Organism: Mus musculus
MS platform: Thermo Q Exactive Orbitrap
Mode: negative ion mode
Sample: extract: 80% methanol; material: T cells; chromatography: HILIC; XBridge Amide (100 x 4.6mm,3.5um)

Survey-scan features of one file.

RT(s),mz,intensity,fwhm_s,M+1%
1190,89.1127,2.8e5,9,-
1190,118.0591,2.2e4,126,-
1190,129.0307,1.8e4,131,-
1194,130.1277,5.3e4,33,-
1194,119.0306,3.2e4,16,-
1194,176.8433,2.3e4,121,-
1194,209.9341,2.3e4,69,-
1194,116.1058,2.2e4,28,-
1194,92.0256,2.0e4,301,-
1194,123.9021,1.7e4,14,-
1196,89.0340,9.1e4,26,-
1196,156.9975,4.7e4,10,-
1196,130.1043,3.1e4,28,-
1196,195.1137,1.8e4,50,-
1196,138.0305,1.6e4,14,-
1196,144.0415,1.6e4,94,-
1197,116.0676,5.3e4,35,-
1197,179.0561,4.9e4,211,-
1197,147.0200,1.8e4,61,-
1199,89.0477,1.5e5,14,-
1199,129.0506,4.5e4,42,-
1199,180.0779,1.8e4,47,-
1199,143.1076,1.7e4,16,-
1199,87.0453,1.7e4,16,-
1201,120.0383,2.3e5,33,-
1201,131.0349,2.3e5,19,-
1201,97.0405,1.3e5,329,-
1201,100.0039,8.6e4,568,-
1201,156.9974,5.0e4,10,-
1203,89.1129,2.5e5,10,-
1203,129.0606,4.4e4,31,-
1203,130.0958,3.7e4,30,-
1203,127.0012,3.3e4,16,-
1203,187.0419,3.0e4,73,-
1203,116.0776,1.9e4,49,-
1203,170.0823,1.6e4,118,-
1203,124.0516,1.6e4,115,-
1204,98.9667,2.7e5,300,-
1204,130.2429,9.3e4,10,-
1204,207.0510,1.9e4,80,-
1204,157.0699,1.7e4,26,-
1204,69.0094,1.7e4,54,-
1204,180.0415,1.6e4,24,-
1206,117.0557,4.2e5,52,-
1206,89.1133,2.6e5,12,-
1206,88.9373,2.0e5,17,-
1206,60.9930,7.6e4,121,-
1206,129.9330,7.2e4,16,-
1206,89.0147,6.9e4,21,-
1206,116.0682,5.0e4,23,-
1206,115.9415,3.0e4,16,-
1206,128.9033,2.4e4,24,-
1206,293.0282,2.1e4,14,-
1206,118.8998,2.1e4,17,-
1206,100.0402,2.0e4,42,-
1206,201.1131,1.9e4,90,-
1206,130.9152,1.9e4,16,-
1206,190.0508,1.6e4,23,-
1208,187.0976,6.9e4,491,-
1208,131.0663,3.8e4,61,-
1208,119.0305,3.7e4,49,-
1208,103.0035,3.5e4,56,-
1208,131.0462,1.6e4,45,-
1209,130.0510,2.4e5,38,-
1209,129.0194,2.0e5,50,-
1209,191.0560,7.3e4,533,-
1209,130.0949,4.5e4,101,-
1209,85.0299,3.4e4,37,-
1209,338.9887,2.2e4,7,-
1209,132.0665,2.0e4,37,-
1209,152.0462,1.9e4,49,-
1211,111.0087,1.6e5,9,-
1211,175.0724,1.8e4,45,-
1213,89.0339,9.1e4,16,-
1213,129.0510,4.2e4,31,-
1213,273.0099,2.1e4,12,-
1215,88.9362,2.0e5,10,-
1215,165.0193,7.7e4,30,-
1215,175.0611,2.7e4,26,-
1215,141.0112,2.3e4,37,-
1216,141.0225,2.6e4,21,-
1218,173.0091,4.3e5,28,7
1218,131.0349,1.8e5,53,-
1218,187.0013,7.8e4,267,-
1218,176.9359,3.7e4,28,-
1218,170.9022,2.8e4,16,-
1218,299.0024,2.6e4,17,-
1218,154.9282,2.1e4,16,-
1218,292.9234,2.1e4,16,-
1218,330.8795,2.0e4,7,-
1218,276.9495,2.0e4,25,-
1218,98.9737,1.6e4,17,-
1220,217.0029,2.2e5,144,6
1220,194.9465,2.0e5,12,-
1220,89.0015,1.2e5,17,-
1220,112.0404,1.1e5,320,-
1220,178.9727,8.0e4,19,-
1220,190.0179,7.7e4,35,-
1220,78.9593,6.4e4,16,-
1220,232.9022,2.6e4,14,-
1220,238.9811,2.4e4,14,-
1220,176.9809,2.1e4,21,-
1220,314.9055,1.7e4,17,-
1222,134.8946,1.0e5,14,-
1222,129.0605,4.2e4,42,-
1222,133.0755,3.2e4,225,-
1223,203.0230,1.1e5,49,-
1223,89.0344,6.3e4,12,-
1223,98.9717,4.4e4,14,-
1223,174.9924,4.1e4,53,-
1223,174.9470,3.4e4,25,-
1223,174.9537,3.0e4,21,-
1223,231.0357,1.7e4,70,-
1223,129.0946,1.7e4,56,-
1225,128.0303,2.3e4,35,-
1225,176.9492,2.2e4,12,-
1225,156.9842,1.9e4,19,-
1225,96.9760,1.7e4,26,-
1227,89.0474,1.3e5,12,-
1230,116.0434,4.7e4,203,-
1230,128.0312,1.9e4,10,-
1230,190.1084,1.9e4,229,-
1230,141.0457,1.6e4,21,-
1232,129.0510,4.9e4,42,-
1232,119.0304,4.3e4,21,-
1232,77.0156,2.4e4,30,-
1234,89.0343,8.9e4,11,-
1236,106.0409,1.8e4,21,-
1238,85.0662,2.4e4,188,-
1238,169.0981,1.8e4,35,-
1239,129.9330,3.1e4,14,-
1239,128.9033,1.9e4,34,-
1241,117.0557,4.0e5,51,-
1241,89.0221,2.6e5,30,-
1241,89.1127,2.3e5,18,-
1241,129.2095,3.8e4,16,-
1241,89.0138,3.6e4,18,-
1243,131.2287,3.1e4,16,-
1243,128.0315,1.8e4,18,-
1243,118.8999,1.7e4,11,-
1245,130.0962,2.1e4,11,-
1245,128.0302,1.8e4,28,-
1246,129.0604,4.4e4,50,-
1246,131.0764,3.9e4,161,-
1246,119.0304,3.8e4,14,-
1246,131.0840,3.2e4,34,-
1246,130.0707,1.8e4,71,-
1248,89.0150,7.0e4,23,-
1248,89.0343,6.1e4,11,-
1248,60.0199,2.0e4,7,-
1250,130.0510,1.7e5,14,-
1250,129.0388,1.1e5,176,-
1250,116.0677,3.3e4,34,-
1250,118.9999,2.0e4,145,-
1252,145.0508,8.5e4,69,-
1252,89.0155,7.0e4,9,-
1252,131.0663,4.1e4,58,-
1253,130.0939,3.2e4,66,-
1253,129.0950,1.7e4,30,-
1255,89.0468,1.1e5,12,-
1259,130.0510,1.6e5,9,-
1262,89.0341,5.6e4,7,-
1262,121.0390,5.3e4,126,-
1264,119.0306,4.9e4,30,-
1266,129.0509,4.4e4,50,-
1266,131.0662,3.6e4,77,-
1266,195.1137,1.9e4,64,-
1268,89.0355,5.5e4,11,-
1268,173.1183,2.7e4,153,-
1269,92.0345,4.0e5,12,-
1269,129.0605,4.4e4,52,-
1271,119.0181,6.1e4,7,-
1273,119.0708,1.8e4,32,-
1273,169.0870,1.7e4,140,-
1277,116.0676,2.3e4,23,-
1278,88.9373,8.3e4,9,-
1278,138.0304,1.9e4,9,-
1280,89.1128,1.8e5,11,-
1280,88.8488,2.2e4,14,-
1282,89.0337,5.2e4,18,-
1285,131.0349,1.4e5,18,-
1287,89.0472,1.1e5,50,-
1287,89.0152,6.1e4,39,-
1287,89.0344,5.0e4,23,-
1287,118.0145,1.6e4,77,-
1287,129.0665,1.6e4,46,-
1289,130.0510,1.4e5,18,-
1291,92.0345,3.8e5,18,-
1291,178.8432,1.8e4,68,-
1293,129.0603,4.3e4,86,-
1296,89.0020,9.9e4,7,-
1296,130.0819,4.2e4,12,-
1298,89.0351,5.3e4,12,-
1301,128.0403,1.6e4,41,-
1303,130.1274,2.4e4,82,-
1303,129.0951,2.0e4,45,-
1303,167.9833,1.6e4,104,-
1305,89.0220,2.1e5,18,-
1305,89.1128,1.5e5,20,-
1305,130.0510,1.3e5,16,-
1305,129.0508,4.5e4,30,-
1305,130.0833,4.5e4,16,-
1305,116.0674,2.7e4,36,-
1305,119.0407,2.4e4,104,-
1305,128.0304,1.6e4,28,-
1307,92.0346,3.7e5,23,-
1307,119.0695,2.5e4,93,-
1307,141.0112,1.9e4,36,-
1309,119.0306,6.3e4,45,-
1310,223.0197,4.9e4,7,-
1310,130.0950,1.7e4,11,-
1312,60.0196,1.8e4,21,-
1314,89.0475,8.3e4,22,-
1314,129.0511,3.8e4,56,-
1314,119.0703,2.4e4,18,-
1314,116.0678,2.0e4,43,-
1318,131.0905,4.2e5,9,-
1318,145.0508,6.8e4,16,-
1318,129.0607,4.1e4,127,-
1319,130.0925,4.5e4,27,-
1321,129.9308,2.9e4,45,-
1321,130.0940,2.0e4,27,-
1321,129.0623,1.7e4,14,-
1323,119.0010,2.1e4,20,-
1328,131.0905,3.6e5,25,-
1328,89.0018,7.7e4,11,-
1328,130.0823,3.4e4,18,-
1330,88.9361,1.3e5,22,-
1330,119.1711,4.8e4,45,-
1330,118.8980,3.7e4,49,-
1332,89.0336,4.3e4,29,-
1334,129.9329,2.0e4,11,-
1338,89.0361,2.4e4,20,-
1339,89.1128,1.2e5,29,-
1341,119.0308,5.8e4,43,-
1341,89.0346,3.4e4,22,-
1341,119.0005,2.7e4,15,-
1343,92.0345,2.9e5,27,-
1343,89.0022,8.5e4,15,-
1343,145.0508,5.6e4,25,-
1343,130.0823,3.9e4,31,-
1343,116.0677,2.1e4,43,-
1345,158.9949,2.4e4,121,-
1347,89.0468,7.5e4,18,-
1347,129.0508,3.6e4,133,-
1347,131.0662,3.0e4,33,-
1348,89.0151,5.0e4,13,-
1357,119.0308,6.2e4,34,-
1357,119.0695,2.9e4,69,-
1359,89.0469,6.7e4,49,-
1361,117.0557,2.7e5,11,-
1361,116.0254,2.0e4,11,-
1363,89.0343,4.2e4,11,-
1363,141.0221,1.6e4,60,-
1365,89.0017,7.1e4,29,-
1365,130.0832,4.1e4,23,-
1365,141.0111,1.7e4,47,-
1365,60.0198,1.6e4,11,-
1366,145.0509,5.6e4,31,-
1366,89.0151,4.6e4,31,-
1366,119.0202,1.8e4,128,-
1368,92.0345,3.0e5,23,-
1368,130.0821,4.0e4,83,-
1368,156.9839,1.8e4,56,-
1375,89.1128,1.2e5,7,-
1375,127.0013,1.8e4,92,-
1377,141.0116,1.6e4,40,-
1379,88.9359,5.8e4,20,-
1379,131.0764,2.9e4,58,-
1379,116.0760,1.9e4,65,-
1379,157.1974,1.6e4,47,-
1381,75.0089,3.6e5,13,-
1390,75.0089,3.7e5,7,3
1390,131.0349,9.8e4,75,-
1390,119.0306,7.1e4,56,-
1390,89.0153,3.8e4,22,-
1390,131.0662,2.9e4,47,-
1390,116.0674,1.8e4,54,-
1393,89.0339,2.8e4,16,-
1399,98.9667,2.9e5,60,-
1399,145.0508,4.7e4,31,-
1399,119.0252,1.6e4,47,-
1401,124.0403,4.1e5,15,-
1403,156.9855,1.6e4,44,-
1404,119.0310,7.5e4,60,-
1404,119.0009,2.7e4,16,-
1406,119.0172,4.5e4,7,-
1410,87.0090,4.2e5,13,-
1410,115.0400,3.7e5,33,-
1410,89.0474,5.7e4,16,-
1412,89.0016,5.3e4,9,-
1412,156.9842,2.0e4,80,-
1414,92.0346,2.1e5,16,-
1414,89.0343,3.5e4,26,-
1414,119.0499,2.1e4,54,-
1414,141.0226,2.0e4,102,-
1414,131.0671,1.7e4,22,-
1415,130.0510,9.3e4,46,-
1419,88.9373,5.8e4,29,-
1419,119.1713,5.5e4,15,-
1419,118.8998,3.5e4,29,-
1423,223.0199,2.9e4,7,-
1424,87.0090,3.9e5,11,-
1424,92.0346,1.7e5,9,-
1424,89.0477,4.7e4,24,-
1424,119.0707,3.1e4,26,-
1424,89.0347,2.4e4,20,-
1428,131.0905,3.0e5,18,-
1428,116.0674,1.8e4,31,-
1430,98.9667,3.0e5,11,-
1430,130.0923,3.2e4,49,-
1434,92.0346,1.5e5,9,-
1434,89.0340,2.4e4,13,-
1435,119.0307,8.0e4,38,-
1437,130.0823,3.2e4,38,-
1437,141.0112,1.9e4,95,-
1439,88.9372,5.0e4,18,-
1441,119.0189,3.6e4,7,-
1443,130.0922,3.0e4,35,-
1443,89.0148,2.8e4,11,-
1445,119.0308,8.4e4,29,-
1445,118.8998,3.9e4,18,-
1445,156.9841,1.8e4,46,-
1446,119.0009,3.5e4,22,-
1448,89.0344,2.3e4,16,-
1452,89.1127,8.3e4,18,-
1454,89.0028,2.6e4,11,-
1454,158.9701,2.3e4,62,-
1456,114.9802,2.2e4,70,-
1456,137.9963,1.8e4,37,-
1456,156.9854,1.7e4,31,-
1457,87.0090,3.5e5,16,-
1461,158.9949,2.2e4,42,-
1465,88.9373,3.8e4,11,-
1467,90.0279,3.7e5,7,-
1468,130.0818,2.2e4,16,-
1470,142.9961,1.7e4,84,-
1472,89.0151,2.2e4,31,-
1474,178.8435,2.1e4,13,-
1476,98.9667,3.6e5,42,-
1476,130.0510,8.4e4,35,-
1476,176.8433,2.6e4,82,-
1476,180.8403,1.7e4,18,-
1476,155.0083,1.6e4,27,-
1478,130.0821,3.3e4,7,-
1479,87.0090,3.9e5,11,-
1479,227.0047,9.9e4,268,-
1479,222.9678,4.7e4,23,-
1479,157.0055,3.1e4,56,-
1479,247.9897,1.6e4,11,-
1481,232.9789,1.7e5,24,-
1481,60.0198,2.4e4,14,-
1483,118.9996,5.1e4,47,-
1486,131.0906,3.1e5,57,-
1486,174.9543,2.8e4,29,-
1488,119.0432,1.7e4,33,-
1488,289.9081,1.6e4,14,-
1490,92.0346,1.7e5,27,-
1494,175.0012,3.1e4,16,-
